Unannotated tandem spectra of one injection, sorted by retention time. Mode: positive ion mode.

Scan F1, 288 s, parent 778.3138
#MZ height
778.3079 20
737.2955 17
737.2579 9
720.3012 4
720.2691 2
719.2804 100
716.9847 1
659.2822 1
643.2815 3
621.3057 2
451.1530 1
385.1013 2

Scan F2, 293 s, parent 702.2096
#MZ height
702.2108 100
685.2126 4
667.2175 4
667.1835 11
644.2907 22
643.2936 32
519.1302 6
445.1204 39
429.0881 42
371.1013 48
359.0239 6
355.0700 63
341.0192 19
297.0828 9
281.0489 12
267.0062 3
223.0672 11
221.0854 4

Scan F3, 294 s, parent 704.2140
#MZ height
704.2180 100
669.1705 20
644.3085 24
644.2869 47
447.1219 38
446.1220 13
445.1219 21
431.0917 25
429.1040 15
373.1007 33
372.1013 12
371.1011 25
357.0677 37
356.0691 14
355.0739 34
343.0173 24
283.0471 12
282.0490 12

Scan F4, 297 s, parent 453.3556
#MZ height
453.3551 100
436.3654 1
421.3286 11
397.0607 1
367.2815 11
240.1529 1
239.1491 1

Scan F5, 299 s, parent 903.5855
#MZ height
903.5845 100
886.5851 1
798.5107 2
770.5120 10
700.3703 1
644.2914 1
580.3326 1
552.3423 17
362.1730 1
334.1761 1
219.1739 6
205.1580 1
88.1136 1

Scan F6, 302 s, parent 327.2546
#MZ height
327.2514 100
310.2412 3
251.0504 8
233.0353 8
224.9895 6
215.0349 6
215.0255 6
174.9911 4
168.0583 5
153.0691 9
152.0611 9
137.0263 8
127.1117 14
109.1022 3
98.9873 5
77.0378 5
59.0646 4
57.0725 9

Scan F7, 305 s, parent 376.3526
#MZ height
376.3538 100
359.3155 19
341.3243 5
341.3118 3
341.2965 4
341.2344 14
316.0060 5
274.9800 3
274.9297 4
256.9665 32
215.1323 3
201.1465 6
98.9768 3
88.1105 2
71.0839 1

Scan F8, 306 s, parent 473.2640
#MZ height
428.9543 5
417.2105 3
417.1529 30
414.2655 35
413.2711 100
410.9326 3
264.8798 4
59.0640 39

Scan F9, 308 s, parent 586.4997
#MZ height
569.3292 5
425.3528 25
413.2617 25
411.3780 8
397.3049 54
383.3130 16
127.1136 7
88.1112 100

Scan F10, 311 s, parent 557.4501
#MZ height
557.4532 100
540.4191 5
471.2410 2
413.2820 2
413.2576 10
167.1407 4
149.0225 2
133.0824 1
59.0623 31

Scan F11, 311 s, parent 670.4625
#MZ height
670.4581 42
653.4503 100
653.3559 15
635.4960 2
629.2901 13
519.4159 2
519.3895 3
519.3590 26
501.3798 8
501.3520 12
421.2316 3
385.2907 26
279.0850 2
239.2529 2
239.2331 7
135.0786 2
129.0524 2
119.0856 14

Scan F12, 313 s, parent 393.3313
#MZ height
393.3302 76
304.9997 1
281.1625 9
280.1687 3
280.1578 3
263.1534 4
262.1525 7
169.0436 5
169.0360 1
168.0377 17
167.0371 16
151.0290 64
150.0264 93
149.0231 100
71.0895 4
58.0776 2
57.0721 5

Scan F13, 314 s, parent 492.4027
#MZ height
492.4089 31
475.2998 20
475.1747 2
419.2312 10
411.0963 2
387.0286 1
383.0213 1
363.1721 16
307.1118 6
251.0470 5
102.1284 100
102.1022 1
60.0832 2

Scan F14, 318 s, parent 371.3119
#MZ height
355.0656 31
354.3591 56
354.2286 8
353.3367 8
353.2717 10
313.1638 10
310.8857 7
271.9379 7
268.9983 9
268.9785 36
241.1812 11
224.9327 6
147.0677 8
129.0556 40
128.9558 16
111.0458 20
88.1108 14
59.0637 100

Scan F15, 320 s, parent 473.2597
#MZ height
473.2654 100
455.3510 3
430.9011 6
414.2946 1
414.2739 19
413.2664 31
413.0474 2
412.8710 1
410.9604 3
352.8649 2
350.9586 2
324.9898 2
280.8914 2
278.9460 3
236.9301 2
128.9557 1
83.0632 1
59.0631 33

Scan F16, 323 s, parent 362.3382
#MZ height
362.3406 100
345.2820 2
345.2629 2
327.2880 3
327.2525 82
260.9576 5
201.1488 50
172.9381 5
127.1211 1
127.1110 7
109.0989 2
57.0724 2
57.0358 1

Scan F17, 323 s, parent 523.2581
#MZ height
523.2593 100
464.3315 7
358.9836 1
271.1450 3
253.1218 4
215.0838 5
199.0657 1
159.0809 38
159.0212 11
147.0851 2
145.0624 1
144.0578 3
141.0695 1
131.0908 2
131.0836 4
131.0495 4
117.0676 2
107.0502 7

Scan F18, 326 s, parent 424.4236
#MZ height
424.4187 18
407.3785 24
407.3450 39
239.1479 36
150.0287 10
149.0226 9
133.0859 16
59.0627 100

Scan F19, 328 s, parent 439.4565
#MZ height
439.4591 38
422.3548 22
422.2953 30
352.3615 20
279.1533 18
240.1516 75
214.9510 16
211.9961 5
149.0210 13
109.1052 34
88.1123 100
83.0881 7

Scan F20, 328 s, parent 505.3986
#MZ height
505.3981 100
470.3732 50
408.3317 5
371.2368 2
167.0282 3
118.0358 5
59.0914 6
59.0625 71

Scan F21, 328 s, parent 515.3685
#MZ height
515.3669 100
483.3498 19
332.8652 9
328.8668 2
125.1083 5

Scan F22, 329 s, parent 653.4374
#MZ height
653.4353 100
651.3553 3
636.3842 5
636.3112 6
413.3192 4
413.2690 6
413.2542 3
262.9793 6
119.0847 16
59.0618 2

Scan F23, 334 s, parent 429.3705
#MZ height
429.3696 100
412.2303 20
191.1061 9
165.0858 13
149.1131 12

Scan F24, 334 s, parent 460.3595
#MZ height
460.3652 100
380.3425 9
355.2852 83
327.2573 43
327.2438 9
299.2301 47
299.2177 57
299.1837 12
271.1898 77
201.1571 2
155.1432 18
127.1139 28
88.1144 4
81.0726 4
71.0512 1
69.0455 10
57.0714 5

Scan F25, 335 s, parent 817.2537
#MZ height
817.2518 100
782.5157 4
688.3963 7
233.2001 5
220.1807 3
219.1892 3
219.1741 16
59.0733 2
59.0673 9
59.0621 8

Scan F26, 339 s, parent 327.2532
#MZ height
279.1069 34
266.9940 51
251.0442 95
233.0343 34
228.0874 15
220.8904 30
215.0231 64
174.9914 29
168.0520 22
153.0692 81
152.0590 74
151.0543 19
127.1116 100
109.1042 49
98.9843 35
67.0589 16
59.0644 49
57.0730 85

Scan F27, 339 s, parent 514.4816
#MZ height
391.2819 34
355.2871 6
353.2685 28
325.2382 13
167.0331 3
123.0905 7
119.0845 2
113.0666 5
100.1146 24
88.1129 100

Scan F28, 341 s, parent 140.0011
#MZ height
98.9772 100
71.9564 39
56.9715 5
56.9662 24
54.9894 28

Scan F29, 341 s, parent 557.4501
#MZ height
557.4495 100
372.2451 14
59.0617 27

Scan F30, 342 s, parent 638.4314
#MZ height
638.4292 86
621.3079 100
565.2460 19
509.1836 22
453.1653 1
453.1183 6
335.1734 5
297.1227 1
279.1141 6
271.2043 3
241.2018 3
223.0498 2
215.1472 2
88.1135 24

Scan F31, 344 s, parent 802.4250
#MZ height
799.9753 2
785.5283 27
784.5269 2
729.4650 4
220.1785 58
219.1750 100
204.1465 1
203.1435 4

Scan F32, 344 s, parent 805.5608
#MZ height
805.5623 100
802.9853 1
788.5391 15
787.5437 1
732.4728 2
731.4644 1
718.5959 1
704.5891 1
415.2639 1
414.2701 2
413.2682 1
223.1861 1
222.1830 6
221.1810 21
220.1784 38
219.1738 30
203.1429 1
184.0741 1

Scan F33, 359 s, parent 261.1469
#MZ height
160.0402 12
160.0094 4
159.9975 18
159.0267 24
158.9929 41
141.0055 26
140.0019 38
99.9777 38
99.0114 6
98.9765 100
56.9660 2
54.9899 5

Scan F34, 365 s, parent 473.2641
#MZ height
473.2661 100
414.2735 25
413.2648 47
83.0632 1
59.0619 28

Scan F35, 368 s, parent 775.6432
#MZ height
775.6435 12
717.5905 100
184.0733 24

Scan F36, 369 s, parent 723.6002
#MZ height
723.5956 100
721.2522 1
664.6021 1
664.5242 27
540.5318 10
534.5201 1
516.5082 1
510.5183 2

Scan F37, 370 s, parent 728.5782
#MZ height
728.5767 17
717.5863 100
680.4943 34
556.5629 1
556.5031 22
534.5187 1
516.5214 2
184.0723 31

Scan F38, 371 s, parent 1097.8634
#MZ height
1097.8641 61
740.5746 2
739.5719 100
680.4948 10
556.5001 3

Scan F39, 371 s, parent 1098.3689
#MZ height
1098.3672 63
741.5682 1
740.5754 47
739.5728 100
681.5023 6
680.4971 18
557.5219 1
557.4938 1
556.5060 5

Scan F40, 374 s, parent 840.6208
#MZ height
840.6196 20
784.5827 1
782.5684 100
781.5448 1
780.5463 4
739.5757 2
721.4810 1
502.3303 1
450.3391 5
449.3410 5
184.0727 11

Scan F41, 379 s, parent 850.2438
#MZ height
850.2488 100
815.2156 13
577.1409 1
577.1165 1
519.1356 2
503.1025 4
445.1184 19
429.0877 13
415.0391 1
389.1092 2
371.1008 28
355.0698 29
341.0179 7
297.0810 3
281.0525 7
267.0017 2
223.0639 2
221.0864 1

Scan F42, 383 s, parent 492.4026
#MZ height
492.4000 38
475.3813 6
475.3314 5
475.2996 45
475.1864 5
419.2329 25
411.1045 3
411.0895 3
397.0862 6
369.0071 3
363.1719 46
341.3065 40
325.2293 3
307.1333 3
307.1065 14
251.0466 15
102.1283 100
60.0854 4

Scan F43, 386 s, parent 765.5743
#MZ height
748.5461 3
623.3309 3
580.5361 100
579.5337 33
417.1667 1
341.2896 1
340.2866 1
253.2528 1

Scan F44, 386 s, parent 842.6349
#MZ height
842.6364 20
784.5826 100
184.0730 9

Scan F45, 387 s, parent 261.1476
#MZ height
261.1479 12
220.0560 4
219.1003 4
201.0716 7
201.0366 5
200.0166 4
177.0073 17
160.0372 11
160.0002 21
159.0527 5
159.0300 22
158.9959 29
141.0051 14
140.0152 5
140.0008 22
116.9863 4
99.9814 20
98.9757 100

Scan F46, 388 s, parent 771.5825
#MZ height
771.5734 28
754.5565 16
753.5624 2
669.2268 1
582.5434 100
581.5399 29
580.6744 1
580.5386 38
579.5352 5
413.2697 6

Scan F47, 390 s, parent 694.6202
#MZ height
694.6185 100
677.5134 2
634.4711 1
579.5836 2
579.5346 91
495.3936 1
456.2961 3
407.2466 1
394.3737 2
327.2925 1
327.2249 1
327.2003 12
297.2771 1
253.2485 1
177.1120 2
133.0849 3
89.0596 2

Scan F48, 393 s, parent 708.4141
#MZ height
708.4149 64
691.4028 2
667.2953 2
667.2390 100
651.2156 1
318.1687 1
88.1132 12

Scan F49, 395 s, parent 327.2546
#MZ height
327.2500 100
267.0132 7
266.9809 9
251.0448 5
215.0700 6
180.9496 4
153.0703 11
152.0604 10
151.0553 5
127.1185 4
127.1091 6
77.0396 1
59.0681 2
57.0736 11

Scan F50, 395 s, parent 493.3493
#MZ height
493.3460 100
491.7708 2
476.2987 12
452.3665 3
449.0388 1
420.2405 2
391.2916 1
364.1913 1
364.1776 3
363.1665 1
349.2348 7
327.2533 10
299.2298 1
149.0258 1
127.1090 2
103.1301 4
103.0915 4
102.1295 19

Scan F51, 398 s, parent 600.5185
#MZ height
600.5272 100
439.3741 85
415.2558 14
411.3563 19
411.3393 41
383.3145 22
355.2924 24
327.2481 40
127.1106 16
102.1283 10
88.1121 3
57.0746 5

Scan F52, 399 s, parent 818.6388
#MZ height
818.6296 26
760.5825 100
184.0724 12

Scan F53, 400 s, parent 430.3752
#MZ height
430.3779 100
420.2641 1
400.2732 7
340.2267 2
339.2165 4
333.2999 3
322.2118 8
321.2122 8
313.1978 1
296.1896 2
295.2020 2
205.1203 2
165.0913 22
164.0822 8
151.0746 1
136.0859 1
88.1150 3
71.0849 2

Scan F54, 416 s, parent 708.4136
#MZ height
708.4122 100
567.5237 5
566.5154 1
102.1281 6
88.1130 21

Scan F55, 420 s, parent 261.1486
#MZ height
219.0521 16
201.0278 19
178.0492 11
160.0547 7
160.0391 17
160.0001 20
159.0371 31
158.9982 22
141.0155 10
141.0042 26
140.0013 19
119.0824 6
117.9861 9
116.9818 12
99.9788 26
98.9764 100

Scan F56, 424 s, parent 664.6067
#MZ height
664.6136 100
647.5517 27
283.1738 30
177.1070 3
133.0871 2

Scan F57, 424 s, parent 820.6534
#MZ height
820.6521 19
762.6014 100
184.0732 12

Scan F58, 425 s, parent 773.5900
#MZ height
765.5988 2
764.6246 1
763.6044 2
762.5995 100
725.5068 17
601.5159 10
579.5310 4
492.3446 2
184.0729 21
146.9821 2

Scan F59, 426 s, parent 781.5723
#MZ height
781.5729 100
779.0184 1
763.6043 2
762.6151 1
762.5732 1
752.0307 1
741.4677 2
722.5639 2
722.5371 1
654.2828 2
646.4831 1
646.4461 5
598.5551 2
579.5392 6
511.3121 1
492.3443 21
492.2784 2
433.2701 1

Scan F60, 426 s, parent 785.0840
#MZ height
785.0845 17
782.0760 3
726.5137 10
725.5078 100
602.5202 6
601.5148 73
580.5355 3
579.5377 37
455.2501 4
146.9814 16

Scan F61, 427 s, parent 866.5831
#MZ height
866.5884 100
835.5677 2
822.5677 2
810.6390 3
810.5964 10
800.5352 2
784.5817 93
762.5837 3
725.5154 17
601.5186 7
579.5414 2
579.5321 1
184.0703 3

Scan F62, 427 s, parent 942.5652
#MZ height
942.5712 100
868.5146 2
860.6163 1
860.5901 1
860.5573 6
800.5530 1
784.5778 14
725.5155 3
725.4929 1
601.5284 2
552.5353 6
534.5543 1
534.5226 20
516.5148 1
514.3184 1
282.2738 1
264.2805 1
264.2616 3

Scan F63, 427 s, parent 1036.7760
#MZ height
785.5950 22
784.5882 100
784.5585 20
768.5949 9
762.6005 9
725.5295 17

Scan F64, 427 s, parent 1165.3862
#MZ height
1165.3799 100
785.5772 4
784.5806 88
725.5029 1
613.6140 4
613.5918 14
612.5979 42
611.5903 31
610.6201 1
610.5944 8
610.5712 7
601.5168 6
534.5372 2
59.0634 4

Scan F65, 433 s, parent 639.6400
#MZ height
639.6407 100
622.4390 1
622.4098 6
622.3142 20
566.3419 2
566.2561 3
552.5352 9
535.5219 2
534.5245 23
516.4946 1
510.2950 3
510.1887 6
509.1831 1
504.5155 1
282.2881 1
264.2697 7
223.0564 1
88.1135 48

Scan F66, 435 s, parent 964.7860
#MZ height
964.7906 45
579.5313 2
574.5176 100
413.2667 19

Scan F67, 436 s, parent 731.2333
#MZ height
723.5588 4
721.5539 2
682.1983 25
682.1825 15
682.1596 2
681.1776 5
670.9539 7
579.5322 5
386.1056 2
385.1168 4
312.0927 4
311.1014 9
282.0560 4
238.0818 53
237.0792 100
221.0793 2
208.0768 2
163.0618 4

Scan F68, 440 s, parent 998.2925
#MZ height
998.2894 100
963.2744 3
963.2375 6
519.1501 1
519.1355 1
503.1031 6
445.1218 11
429.0891 10
415.0341 2
371.0988 20
369.9079 1
355.0708 13
341.0194 4
299.0557 1
297.0824 1
285.0041 1
281.0488 3
149.0417 1

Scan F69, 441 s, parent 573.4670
#MZ height
468.4354 6
468.4184 6
440.4066 9
440.3695 8
412.3481 76
411.3419 29
384.3533 9
384.3204 100
383.3151 72
356.2902 36
355.2959 7
355.2806 13
328.2601 12
300.2206 11
156.1467 9
155.1461 7
102.1280 6
59.0632 63

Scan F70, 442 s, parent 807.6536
#MZ height
807.6566 90
790.5693 4
772.4368 8
748.5608 8
742.3907 11
720.5850 14
720.5545 49
714.3207 5
624.5780 4
624.5502 5
605.3054 12
580.5348 4
579.5712 4
579.5339 100
279.1143 12
271.2025 12
223.0504 8
184.0721 5

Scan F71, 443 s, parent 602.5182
#MZ height
602.5255 84
550.6198 14
483.3679 13
414.3156 4
88.1136 100

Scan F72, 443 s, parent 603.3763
#MZ height
335.1825 56
88.1146 100

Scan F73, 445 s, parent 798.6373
#MZ height
798.6346 100
738.3974 3
657.5671 2
408.3171 3
391.2838 96
279.1573 7
261.1497 4
219.1734 6
184.0740 13
167.0345 7
149.0226 19
113.1304 2

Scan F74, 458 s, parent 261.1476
#MZ height
220.0621 21
200.0244 20
177.0110 14
160.0439 18
160.0332 44
159.9988 27
159.0300 22
158.9962 61
141.0023 6
140.0019 31
139.9951 8
119.0930 15
116.9858 18
99.9784 66
98.9751 100

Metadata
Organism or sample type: Homo sapiens
Study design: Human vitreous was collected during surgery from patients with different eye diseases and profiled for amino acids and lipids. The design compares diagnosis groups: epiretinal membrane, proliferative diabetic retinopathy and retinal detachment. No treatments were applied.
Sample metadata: method: positive mode; clinical group: proliferative diabetic retinopathy; material: vitreous body
Dataset: Metabolomics Workbench ST000699 - GNPS - Human vitreous amino acid & lipid analysis
